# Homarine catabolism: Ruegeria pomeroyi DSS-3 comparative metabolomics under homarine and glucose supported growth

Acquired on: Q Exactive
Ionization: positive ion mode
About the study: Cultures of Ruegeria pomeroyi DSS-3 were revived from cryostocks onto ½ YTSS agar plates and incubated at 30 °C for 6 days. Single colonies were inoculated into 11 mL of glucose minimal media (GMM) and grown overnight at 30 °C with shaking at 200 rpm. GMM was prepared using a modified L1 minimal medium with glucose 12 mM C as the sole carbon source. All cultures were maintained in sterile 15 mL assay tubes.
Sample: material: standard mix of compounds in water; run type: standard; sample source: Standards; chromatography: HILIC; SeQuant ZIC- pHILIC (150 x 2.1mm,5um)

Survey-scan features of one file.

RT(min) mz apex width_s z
11.95 532.1422 1.6e5 10 1
11.95 242.2227 4.1e4 30 -
11.95 106.0528 2.3e4 6 -
11.95 84.0814 2.0e4 45 -
11.95 121.0762 1.9e4 12 -
11.96 60.0674 3.1e4 37 -
11.96 95.0190 2.6e4 51 -
11.96 140.0212 2.2e4 25 -
11.96 215.0878 2.1e4 17 -
11.96 199.1692 1.6e4 8 -
11.96 158.0810 1.6e4 8 -
11.98 284.9950 3.2e4 23 -
11.98 201.1063 2.5e4 15 -
11.98 60.0816 1.9e4 13 -
11.99 96.0449 4.9e4 27 -
11.99 234.1560 4.2e4 13 -
11.99 408.0671 3.6e4 9 -
11.99 436.0987 3.5e4 13 -
11.99 373.0915 2.8e4 15 -
11.99 319.0083 2.1e4 15 -
11.99 123.8806 1.7e4 25 -
12.01 136.1122 1.8e5 325 -
12.01 140.0373 5.8e4 78 -
12.01 367.0942 4.1e4 47 -
12.01 158.0925 4.0e4 17 -
12.01 440.1555 3.5e4 12 -
12.01 226.1802 2.9e4 20 -
12.01 67.0424 2.9e4 32 -
12.01 699.1778 2.7e4 9 -
12.01 191.1107 2.6e4 55 -
12.01 125.1075 2.5e4 68 -
12.01 100.0874 2.3e4 10 -
12.01 329.2797 2.2e4 42 -
12.01 211.1694 2.1e4 21 -
12.01 111.0808 2.0e4 38 -
12.01 131.1625 2.0e4 11 -
12.01 337.0757 1.8e4 9 -
12.03 114.0553 2.4e5 17 -
12.03 200.1031 2.3e5 17 -
12.03 205.9997 1.6e5 14 -
12.03 254.0801 9.1e4 13 -
12.03 141.0658 8.9e4 15 -
12.03 231.0521 5.8e4 12 -
12.03 278.9869 4.5e4 28 -
12.03 139.0503 3.6e4 38 -
12.03 401.1134 3.1e4 12 -
12.03 216.0571 3.0e4 10 -
12.03 142.0498 2.9e4 18 -
12.03 127.0616 2.4e4 13 -
12.03 123.9257 1.9e4 29 -
12.04 115.0869 2.4e5 18 -
12.04 357.0620 2.0e5 10 -
12.04 335.0801 1.9e5 10 -
12.04 524.0990 1.2e5 8 -
12.04 160.0740 9.8e4 15 -
12.04 126.0221 7.4e4 11 -
12.04 169.0406 5.7e4 11 -
12.04 343.1393 5.4e4 8 -
12.04 294.2063 3.8e4 44 -
12.04 220.0668 3.6e4 17 -
12.04 225.0538 3.1e4 18 -
12.04 359.0575 2.5e4 6 -
12.04 164.1363 2.4e4 15 -
12.04 279.1084 2.2e4 20 -
12.04 519.1428 2.1e4 6 -
12.04 227.9817 2.1e4 9 -
12.04 193.0285 1.7e4 9 -
12.06 177.1001 1.8e5 17 -
12.06 212.0076 9.2e4 11 -
12.06 141.0005 9.1e4 113 -
12.06 351.1986 3.8e4 10 -
12.06 396.3947 3.4e4 34 -
12.06 330.0340 3.1e4 11 -
12.06 373.1807 2.8e4 9 -
12.06 351.0966 2.6e4 12 -
12.06 349.0663 2.4e4 13 -
12.06 226.7771 2.3e4 8 -
12.06 231.0397 2.1e4 7 -
12.07 133.0972 9.8e4 17 -
12.07 130.0976 6.6e4 15 -
12.07 172.9992 3.9e4 11 -
12.07 169.0434 3.9e4 11 -
12.07 151.0172 2.4e4 12 -
12.07 111.0669 2.3e4 195 -
12.07 448.0483 2.1e4 8 -
12.07 365.0437 1.9e4 7 -
12.09 199.0823 3.8e4 8 -
12.09 215.0622 2.5e4 7 -
12.09 274.1160 1.9e4 12 -
12.09 166.0864 1.9e4 10 -
12.09 246.0210 1.7e4 7 -
12.09 80.0268 1.7e4 15 -
12.09 198.1279 1.6e4 12 -
12.10 211.0383 3.4e4 25 -
12.10 158.0561 3.0e4 10 -
12.10 156.1020 2.4e4 37 -
12.10 338.0806 1.9e4 7 -
12.12 275.0074 4.2e4 13 -
12.12 182.0299 3.7e4 16 -
12.12 84.9118 2.2e4 37 -
12.12 193.1588 2.1e4 19 -
12.12 256.2273 1.9e4 12 -
12.12 199.1805 1.8e4 51 -
12.14 223.0564 1.4e5 23 1
12.14 300.0563 6.1e4 10 -
12.14 316.0341 6.0e4 9 -
12.14 303.0063 5.0e4 11 -
12.14 256.2635 2.7e4 51 -
12.14 92.0711 2.5e4 64 -
12.14 205.0459 2.3e4 17 -
12.14 172.0968 2.1e4 14 -
12.14 136.0758 2.0e4 63 -
12.14 346.0811 1.9e4 11 -
12.14 152.1070 1.7e4 25 -
12.15 322.0384 8.0e4 10 1
12.15 198.0075 4.9e4 23 -
12.15 178.9716 4.0e4 10 -
12.15 241.0670 2.5e4 13 -
12.15 296.9892 2.3e4 8 -
12.15 469.9382 2.1e4 41 -
12.15 246.0973 1.9e4 15 -
12.15 204.0244 1.8e4 8 -
12.17 239.0338 8.3e4 16 -
12.17 295.1012 7.8e4 14 -
12.17 281.0118 3.3e4 17 -
12.17 277.0976 2.0e4 86 -
12.17 360.3236 2.0e4 29 -
12.17 432.9953 1.9e4 5 -
12.17 121.0762 1.8e4 73 -
12.18 338.0156 3.4e4 11 -
12.18 350.0331 1.8e4 9 -
12.18 104.0373 1.6e4 50 -
12.20 85.0766 8.4e4 4 -
12.20 103.0871 7.5e4 4 -
12.20 396.9162 3.2e4 33 -
12.20 324.9876 1.7e4 9 -
12.22 97.9918 1.5e5 98 -
12.22 184.9798 4.8e4 10 -
12.22 222.0224 3.2e4 11 -
12.22 474.8937 2.5e4 40 -
12.22 331.0014 1.7e4 7 -
12.23 274.9316 2.5e4 14 -
12.23 355.9952 1.9e4 8 -
12.25 206.9666 3.0e4 12 -
12.26 190.9927 2.0e5 12 -
12.26 352.9091 4.2e4 29 -
12.26 193.0948 2.3e4 34 -
12.28 251.0514 2.5e4 8 -
12.28 212.9746 2.2e4 7 -
12.28 313.0262 1.6e4 29 -
12.30 345.1156 1.2e5 16 1
12.30 267.0288 2.1e4 10 -
12.31 340.1603 1.6e4 10 -
12.33 139.0503 3.1e4 96 -
12.35 87.0923 1.9e5 4 -
12.35 73.0767 1.8e5 4 -
12.35 97.0765 9.5e4 5 -
12.35 111.0920 5.6e4 4 -
12.35 85.0766 5.2e4 5 -
12.35 126.1027 3.8e4 4 -
12.35 117.1025 3.0e4 4 -
12.35 99.0921 2.7e4 5 -
12.35 136.0870 2.2e4 7 -
12.35 129.1024 2.1e4 6 -
12.35 416.8471 2.0e4 33 -
12.35 152.0819 2.0e4 27 -
12.35 137.0822 2.0e4 6 -
12.35 147.9837 1.7e4 108 -
12.35 317.1917 1.7e4 41 -
12.35 162.1126 1.7e4 5 -
12.38 400.8875 4.6e4 36 1
12.38 143.0484 1.9e4 20 -
12.40 356.8805 4.6e4 31 -
12.40 157.1700 2.5e4 83 -
12.45 137.9838 3.0e4 18 -
12.45 294.8770 2.0e4 30 -
12.47 278.9949 5.1e4 85 -
12.49 278.9031 7.2e4 32 -
12.49 478.8651 2.2e4 37 -
12.49 337.9276 1.8e4 69 -
12.50 97.9918 1.8e5 17 -
12.52 75.0560 2.2e5 26 -
12.52 85.0766 2.1e5 4 -
12.52 111.0920 1.9e5 4 -
12.52 103.0870 1.8e5 4 -
12.52 89.0715 1.5e5 4 -
12.52 69.0455 1.5e5 4 -
12.52 112.0872 1.4e5 4 -
12.52 126.1028 1.2e5 5 -
12.52 140.0818 1.1e5 6 -
12.52 102.0666 9.4e4 4 -
12.52 132.0769 8.9e4 4 -
12.52 117.0662 8.7e4 4 -
12.52 76.0764 8.5e4 4 -
12.52 117.1025 8.4e4 6 -
12.52 127.0868 8.3e4 4 -
12.52 124.0871 8.3e4 4 -
12.52 99.0922 8.2e4 4 -
12.52 129.1024 7.7e4 6 -
12.52 115.0869 7.7e4 4 -
